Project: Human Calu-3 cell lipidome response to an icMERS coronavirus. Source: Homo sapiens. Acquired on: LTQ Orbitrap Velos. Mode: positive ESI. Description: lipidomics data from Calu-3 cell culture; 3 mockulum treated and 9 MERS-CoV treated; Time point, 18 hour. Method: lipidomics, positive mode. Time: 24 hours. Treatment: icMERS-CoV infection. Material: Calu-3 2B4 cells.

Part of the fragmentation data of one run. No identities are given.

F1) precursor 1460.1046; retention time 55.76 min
small [up to 20%]: 308.0690, 309.0253, 559.7297, 692.6494, 700.6969, 718.6985, 732.7419, 746.7183, 758.8058, 770.9833, 772.7156, 804.7024, 928.1117, 1379.5930, 1403.0664
large [over 20%]: 744.7509, 884.6890, 885.6472

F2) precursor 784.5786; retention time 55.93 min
small [up to 20%]: 183.9972, 599.6221, 600.5947, 601.5867, 723.8135
large [over 20%]: 724.5820, 725.4883

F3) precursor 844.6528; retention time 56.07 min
small [up to 20%]: 183.9785, 645.8055, 658.7117, 661.8090, 703.7242, 721.6137, 784.6659, 795.0182, 808.8718, 809.8347, 826.9230
large [over 20%]: 659.7255, 785.6930, 786.7047

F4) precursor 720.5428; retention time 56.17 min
small [up to 20%]: 124.9998, 185.0769, 186.0777, 579.5258
large [over 20%]: 184.0733

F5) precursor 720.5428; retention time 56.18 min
small [up to 20%]: 183.9891, 184.9964, 577.6509
large [over 20%]: 578.6669, 579.6205

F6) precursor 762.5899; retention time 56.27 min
small [up to 20%]: 186.0465, 378.3359, 385.3232
large [over 20%]: 184.0426, 185.0447

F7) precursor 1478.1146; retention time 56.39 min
small [up to 20%]: 692.6926, 693.6973, 717.7567, 732.7137, 733.7654, 744.7048, 774.6818, 775.8287, 786.7623, 787.7830, 801.7645, 943.8920, 944.8136, 1420.3733
large [over 20%]: 718.7167, 719.7786, 760.7141, 761.7390

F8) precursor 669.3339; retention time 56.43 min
small [up to 20%]: 277.2243, 649.7908, 650.8978
large [over 20%]: 295.2622, 340.0140, 652.2690

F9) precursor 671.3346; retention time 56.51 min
small [up to 20%]: 165.1469, 340.0245, 341.0493, 342.0577, 651.5653, 653.2486
large [over 20%]: 295.3080, 296.3289, 297.3118, 654.3476

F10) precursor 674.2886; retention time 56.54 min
small [up to 20%]: 95.0852, 97.1011, 121.1005, 135.1175, 266.2845, 303.1340, 339.3664, 364.2611, 387.4025, 432.9493, 473.4085, 503.2034, 518.7942, 521.4043, 669.4307, 671.5308
large [over 20%]: 311.2581, 674.2896

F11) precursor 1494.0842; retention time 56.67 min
small [up to 20%]: 706.7982, 720.7036, 746.7028, 747.7315, 748.6575, 775.8225, 776.7319, 943.7792, 944.7257, 1434.1361, 1435.1301
large [over 20%]: 732.5979, 733.6230, 734.6201, 760.5827, 761.6352, 762.6931, 774.7773

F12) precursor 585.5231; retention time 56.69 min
small [up to 20%]: 135.0224, 149.0436, 189.1238, 203.1398, 259.2649, 261.3009, 269.2006, 277.2470, 287.2122, 289.3362, 303.2300, 305.3536, 307.3325, 529.4594, 549.6855, 568.5662
large [over 20%]: 279.2601, 567.6248

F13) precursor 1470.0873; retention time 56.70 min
small [up to 20%]: 734.6366, 735.6198, 736.5741, 744.5396, 749.6675, 751.7090, 761.5361, 762.6331, 782.6263, 836.6775, 892.4906, 893.7740, 945.7721, 967.0221, 1410.8588
large [over 20%]: 603.6583, 709.8174, 726.6545

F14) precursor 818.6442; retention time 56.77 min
small [up to 20%]: 552.4642, 619.6964, 632.9192, 635.6205, 647.5763, 676.6650, 720.6698, 758.7145, 760.7121, 800.8988
large [over 20%]: 183.9941, 633.6838, 677.6686, 759.6364

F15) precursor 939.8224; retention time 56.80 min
small [up to 20%]: 621.7318, 885.3402, 903.7452, 919.9630
large [over 20%]: 603.6293, 885.9473, 921.2258, 921.8987

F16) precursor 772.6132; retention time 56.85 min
small [up to 20%]: 185.9472, 414.2702, 629.4990, 631.5850, 649.6010, 712.5751
large [over 20%]: 183.9582, 184.9638, 729.5254

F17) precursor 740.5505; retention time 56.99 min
small [up to 20%]: 361.3338, 363.3293, 585.6179, 599.6414, 697.5956, 721.6652
large [over 20%]: 362.3246, 378.3479, 379.3489, 380.3297, 681.6152, 722.6461

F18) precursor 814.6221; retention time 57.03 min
small [up to 20%]: 184.9978, 186.0082, 755.6172
large [over 20%]: 184.0126

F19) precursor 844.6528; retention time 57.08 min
small [up to 20%]: 184.0619, 462.3947, 633.6735, 703.7349, 785.0269, 785.6302, 786.6804, 826.7752
large [over 20%]: 659.6858

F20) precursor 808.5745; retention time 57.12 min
small [up to 20%]: 183.9998, 625.5870, 750.2018
large [over 20%]: 749.5469

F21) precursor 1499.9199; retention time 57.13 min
small [up to 20%]: 599.7220, 681.5394, 723.4016, 731.9192, 732.6055, 756.8396, 768.7072, 774.8026, 780.8760, 781.9819, 796.6650, 879.5465, 965.6743, 1441.1514, 1499.8988
large [over 20%]: 718.6432, 740.6335, 782.6708

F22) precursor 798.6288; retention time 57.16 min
small [up to 20%]: 184.9569, 185.9417, 614.5861, 615.6311, 657.5569, 737.6949, 755.5570
large [over 20%]: 183.9485, 738.5586, 739.5366

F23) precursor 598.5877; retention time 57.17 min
small [up to 20%]: 265.1617, 285.2196, 294.3530, 300.3073, 333.3474, 465.4694, 493.5486, 500.0198, 506.6836, 521.6328, 540.5503, 553.7595, 562.7747, 563.6748, 590.9149
large [over 20%]: 580.6311, 581.5640, 598.5942

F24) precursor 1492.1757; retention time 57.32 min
small [up to 20%]: 732.6738, 744.6654, 747.6809, 748.6936, 758.6940, 759.7776, 760.6715, 788.6788, 901.7147, 957.6510, 1432.2806, 1433.1963
large [over 20%]: 718.6348, 745.6942, 746.6901, 774.6704

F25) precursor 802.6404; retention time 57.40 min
small [up to 20%]: 186.0057, 387.3752, 390.4104, 413.3328, 416.3641, 442.4207, 444.4053, 617.7550, 661.7795, 704.7639, 743.8160, 784.8026
large [over 20%]: 184.0187, 185.0109, 603.6152, 744.7214

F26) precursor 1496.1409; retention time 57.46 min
small [up to 20%]: 719.6786, 734.7633, 777.7813, 789.1108, 789.8007, 958.8380, 959.8561, 1124.0646, 1135.8459, 1137.0015, 1437.1654
large [over 20%]: 720.6931, 721.7007, 722.7020, 735.7391, 774.7473, 775.7369, 776.7543

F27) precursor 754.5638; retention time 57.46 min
small [up to 20%]: 120.9664, 146.9818, 164.0085, 184.0733, 266.2852, 267.2874, 364.2617, 365.2639, 366.2673, 549.5345, 591.5337, 613.5139, 695.5026, 711.4952, 754.5576
large [over 20%]: 389.3054, 390.3088, 391.3119

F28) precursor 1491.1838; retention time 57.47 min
small [up to 20%]: 720.7391, 758.7291, 759.7250, 760.7009, 761.6721, 770.6722, 771.6522, 927.7345, 928.7896, 929.7771, 930.7878, 1431.1912, 1432.1301
large [over 20%]: 744.6553, 745.6790, 746.6567, 747.6457

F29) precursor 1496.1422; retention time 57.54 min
small [up to 20%]: 754.8158, 778.6970, 792.7208, 904.7825, 1131.0276, 1229.7405, 1270.2792
large [over 20%]: 720.7359, 721.7821, 722.8424, 723.8022, 766.7754, 775.8632, 776.7314, 777.7224, 1125.7056, 1138.0864, 1138.7001

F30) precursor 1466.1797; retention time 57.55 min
small [up to 20%]: 719.8338, 734.7234, 735.7133, 747.7064, 748.7227, 758.7148, 759.7177, 760.7163, 903.7787, 928.8361, 929.8036, 1407.2202
large [over 20%]: 720.7069, 721.7065, 722.6974, 744.6859, 745.7256, 746.7280

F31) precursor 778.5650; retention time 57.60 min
small [up to 20%]: 183.9803, 184.9875, 295.3350, 385.3119, 387.2840, 637.5927, 759.6572
large [over 20%]: 386.2935, 389.3545, 390.3080, 392.3109, 393.3124, 394.2927, 760.6403

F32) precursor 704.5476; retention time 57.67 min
small [up to 20%]: 183.9841, 339.3029, 341.2856, 390.3032, 391.2795, 392.2793, 563.6675, 685.5989
large [over 20%]: 340.2948, 364.2817, 365.2688, 366.2612, 686.6025

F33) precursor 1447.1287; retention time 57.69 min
small [up to 20%]: 603.6440, 604.5889, 605.5711, 630.6135, 702.5274, 703.6337, 704.6682, 747.3488, 870.5298
large [over 20%]: 744.5944, 745.6091, 746.6378

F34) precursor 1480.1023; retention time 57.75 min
small [up to 20%]: 719.8143, 721.7032, 732.8459, 733.9797, 734.7125, 735.7391, 748.7974, 758.7490, 761.6486, 762.8607, 774.7821, 777.9392, 943.8274, 1421.2634
large [over 20%]: 720.6668, 746.6777, 747.6871, 760.6781

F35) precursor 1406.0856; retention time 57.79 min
small [up to 20%]: 339.3119, 340.3195, 341.3559, 366.2979, 561.7242, 562.7242, 563.6355, 685.6952, 686.7366, 701.4636, 924.9324
large [over 20%]: 364.2538, 365.3530, 702.6176, 703.6305, 704.6749, 925.8793, 926.8127

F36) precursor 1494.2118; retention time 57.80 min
small [up to 20%]: 745.7158, 760.6975, 761.6674, 762.7275, 929.6958, 930.6957, 931.7141, 1434.0496, 1435.2004
large [over 20%]: 746.6593, 747.6549, 748.6604

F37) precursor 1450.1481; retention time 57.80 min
small [up to 20%]: 605.7677, 702.6556, 704.7750, 705.8382, 706.6373, 718.8125, 724.3766, 732.7717, 744.8529, 745.8601, 928.9703, 971.0498, 1417.9448
large [over 20%]: 746.7269, 747.7006, 748.7490

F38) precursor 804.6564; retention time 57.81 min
small [up to 20%]: 183.9798, 385.2684, 386.3623, 387.2927, 418.3399, 420.3181, 619.7103, 635.6709, 663.6942, 745.5701, 786.6156
large [over 20%]: 419.3501, 605.6304, 746.6819

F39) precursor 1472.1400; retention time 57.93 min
small [up to 20%]: 564.7709, 626.1211, 771.4036, 1133.9930, 1170.7894
large [over 20%]: 629.6445, 702.7924, 720.8188, 725.5048, 749.8633, 769.7224, 770.7705, 848.7600, 909.7887, 993.2446, 1170.0032, 1410.9795, 1454.3303

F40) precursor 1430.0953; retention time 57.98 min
small [up to 20%]: 339.2801, 462.3393, 561.5529, 587.5767, 684.6174, 701.6924, 710.6650, 726.6765, 727.7803
large [over 20%]: 364.2462, 390.2784, 702.6243, 728.6282, 950.8031

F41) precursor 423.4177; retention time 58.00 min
small [up to 20%]: 331.3621, 333.3719, 349.3890, 351.3563
large [over 20%]: 369.4045

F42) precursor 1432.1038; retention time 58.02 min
small [up to 20%]: 339.2393, 340.2544, 365.3212, 562.5748, 563.6036, 588.6897, 951.2975
large [over 20%]: 364.2373, 390.2575, 391.3753, 702.6392, 703.5905, 704.6159, 728.6389, 729.6301, 730.6388, 952.0759, 952.9137

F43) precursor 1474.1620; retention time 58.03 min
small [up to 20%]: 700.5288, 718.9254, 760.6533, 770.8027, 771.8188, 773.7648, 774.8431, 868.7697, 913.8193, 915.4938, 1416.0267, 1417.3181
large [over 20%]: 730.7429, 732.7740, 744.5796, 746.8552, 758.6470

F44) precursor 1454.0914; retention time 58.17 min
small [up to 20%]: 339.3446, 361.2946, 364.2642, 484.4059, 561.5912, 611.6396, 734.7023, 750.7549, 952.8380, 974.8782
large [over 20%]: 392.3307, 702.5953, 752.5768

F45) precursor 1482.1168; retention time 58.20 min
small [up to 20%]: 185.0771, 221.2224, 273.0207, 317.7083, 409.4765, 437.4630, 501.1543, 586.1255, 715.0851, 982.1741, 1032.4293, 1039.9219, 1225.4170, 1387.0298, 1387.2804, 1424.8246
large [over 20%]: 184.0733

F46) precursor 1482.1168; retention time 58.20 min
small [up to 20%]: 362.1772, 722.7169, 733.6301, 736.7736, 750.7325, 753.6199, 760.7522, 946.0657, 1423.1786
large [over 20%]: 720.6519, 721.7260, 734.7820, 735.7300, 746.8248, 747.7690, 748.7461, 749.5601, 761.7111

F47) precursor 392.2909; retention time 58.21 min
large [over 20%]: 293.7001, 295.0322

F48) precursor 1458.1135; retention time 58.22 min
small [up to 20%]: 339.3809, 393.3606, 563.6974, 706.6448, 752.6965
large [over 20%]: 390.3768, 391.3274, 392.4034, 564.6084, 704.7469, 705.6171, 728.6722, 729.6953, 730.6474, 753.6820, 754.6849, 977.9561, 978.8956

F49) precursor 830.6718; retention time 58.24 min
small [up to 20%]: 270.1204, 445.3538, 446.3838, 464.4584, 470.4200, 605.7759, 631.0596, 647.6259, 787.6227, 788.4222, 813.7333
large [over 20%]: 184.0623, 631.6811, 645.6421, 689.7089, 771.5355, 772.6826, 812.6408

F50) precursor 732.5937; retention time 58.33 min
small [up to 20%]: 391.4417, 392.3306, 393.3580, 394.4117, 463.3159, 464.2930, 478.4300, 492.4567, 590.7285, 612.6719, 633.6498, 714.6838
large [over 20%]: 184.0238, 591.6760, 634.6612

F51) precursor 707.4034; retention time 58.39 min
small [up to 20%]: 185.0488, 350.1499, 441.3774, 561.5364, 564.6653, 565.5579, 566.5792, 583.5645, 587.6418, 609.5509, 688.0818, 689.0109
large [over 20%]: 183.9847, 321.9790, 333.2999, 351.3467, 690.3062

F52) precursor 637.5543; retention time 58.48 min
small [up to 20%]: 145.0616, 149.0199, 199.0966, 213.0985, 289.3061, 305.3305, 309.3169, 311.1948, 313.3026, 329.3322, 331.3742, 333.2935, 545.6279, 563.6089, 581.3729, 601.6862
large [over 20%]: 307.2624, 619.6070

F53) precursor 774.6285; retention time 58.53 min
small [up to 20%]: 185.0110, 185.9992, 414.2911, 481.2619, 633.5812, 651.6970
large [over 20%]: 184.0223, 731.5781

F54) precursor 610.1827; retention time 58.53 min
small [up to 20%]: 147.0657, 149.0449, 225.0432, 239.0951, 266.9991, 281.0513, 299.0619, 326.9659, 344.9769, 400.9847, 415.0370, 418.9953, 489.0555
large [over 20%]: 221.0845, 285.0098, 355.0702

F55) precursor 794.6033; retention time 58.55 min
small [up to 20%]: 146.9818, 589.5552, 611.5379, 794.6044
large [over 20%]: 184.0733, 735.5295

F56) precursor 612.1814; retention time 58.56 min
small [up to 20%]: 149.0447, 222.0850, 223.0805, 239.0950, 266.9990, 281.0512, 282.0515, 283.0482, 285.0096, 287.0070, 299.0619, 301.0586, 402.9823, 417.0351
large [over 20%]: 221.0842, 355.0700, 356.0703, 357.0675

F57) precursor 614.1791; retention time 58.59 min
small [up to 20%]: 221.0590, 222.1022, 223.0326, 269.0430, 281.0321, 283.0443, 284.0135, 285.0212, 355.0879, 373.0944, 374.1149, 375.0909, 581.1907, 597.0916
large [over 20%]: 356.0831, 357.0888, 358.0817, 359.0767

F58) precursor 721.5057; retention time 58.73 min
small [up to 20%]: 185.0333, 185.9038, 579.6290, 580.5839, 581.7318, 663.5253, 679.3905
large [over 20%]: 184.0097

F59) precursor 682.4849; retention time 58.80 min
small [up to 20%]: 394.4758, 442.3440, 444.6646, 447.2537, 487.5385, 537.6790, 559.6735, 562.7596, 563.5734, 604.6281, 622.6525, 623.3534, 624.8398, 626.4504
large [over 20%]: 283.2962, 311.2526, 664.7257, 665.5466

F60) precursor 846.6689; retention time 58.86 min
small [up to 20%]: 184.0089, 660.7394, 663.5523, 786.8593
large [over 20%]: 661.7066, 705.6857, 787.6635, 788.6924

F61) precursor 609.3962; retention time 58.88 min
small [up to 20%]: 149.0449, 239.0943, 266.9983, 281.0504, 285.0099, 299.0619, 400.9847, 415.0352, 418.9937, 440.2079, 441.2079, 495.2522, 552.3322
large [over 20%]: 221.0845, 355.0700, 496.2694, 497.2721, 553.3354

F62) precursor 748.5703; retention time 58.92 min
small [up to 20%]: 186.0776, 607.5568
large [over 20%]: 184.0732, 185.0768

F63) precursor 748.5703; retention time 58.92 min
small [up to 20%]: 183.9814, 184.9673, 605.6461, 606.6830
large [over 20%]: 607.6058

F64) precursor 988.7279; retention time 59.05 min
small [up to 20%]: 566.6091, 606.4975, 643.7634, 761.9094, 890.7419
large [over 20%]: 567.6245, 605.7325, 646.9695, 728.8828, 788.8539, 790.1055, 808.8017, 810.7824, 824.6440, 826.8914, 852.9323, 929.7972, 970.8308

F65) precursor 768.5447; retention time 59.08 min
small [up to 20%]: 145.9979, 146.9818, 250.2527, 390.3081, 441.2372, 443.2534, 563.5400, 585.5218, 645.5433, 708.5004
large [over 20%]: 120.9661, 164.0083, 184.0733, 605.5506, 627.5319, 709.5147, 725.5089, 768.5548

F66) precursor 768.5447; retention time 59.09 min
small [up to 20%]: 163.9420, 184.0366, 378.3240, 379.3139, 406.3728, 407.3726, 588.6629, 605.6378, 606.6556, 645.7563, 708.7984
large [over 20%]: 627.6489, 709.6353, 725.6127

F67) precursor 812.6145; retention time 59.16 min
small [up to 20%]: 184.0345, 627.6908, 628.6617, 629.6671, 751.8759
large [over 20%]: 752.6838, 753.5764

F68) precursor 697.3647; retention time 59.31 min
small [up to 20%]: 305.2887, 678.7323
large [over 20%]: 323.2768, 339.9901, 680.2124

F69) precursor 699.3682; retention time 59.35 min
small [up to 20%]: 281.2837, 294.3607, 295.3672, 305.3410, 307.3523, 340.0231, 341.1269, 342.0611, 552.7563, 574.7100, 601.8508
large [over 20%]: 280.2787, 323.3341, 324.3764, 325.3347, 680.7603, 681.6078, 682.3956

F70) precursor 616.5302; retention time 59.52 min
small [up to 20%]: 269.2366, 283.2871, 285.3076, 358.3394, 360.2498, 361.2220, 489.5679, 517.6158, 557.6920, 558.5821, 581.5987, 600.4663, 607.7382
large [over 20%]: 240.2838, 359.3305, 598.7029, 599.6757

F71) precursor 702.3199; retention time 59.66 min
small [up to 20%]: 390.3322, 392.3860, 684.6750
large [over 20%]: 339.3386, 364.2933

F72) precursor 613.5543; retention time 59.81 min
small [up to 20%]: 271.3172, 283.0616, 287.2202, 289.2121, 305.2289, 359.0822, 539.4982, 555.5521, 577.6679
large [over 20%]: 262.2286, 307.2831, 355.1060, 356.1026, 357.1197, 358.0796, 557.4467, 595.6036, 596.4934

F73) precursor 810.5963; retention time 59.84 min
small [up to 20%]: 265.2524, 467.2534, 469.2694, 810.6053
large [over 20%]: 146.9818, 184.0733, 605.5506, 627.5317, 751.5240

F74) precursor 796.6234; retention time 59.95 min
small [up to 20%]: 528.4601, 615.7715, 735.7701, 737.6417
large [over 20%]: 184.0480, 655.6801, 736.6758
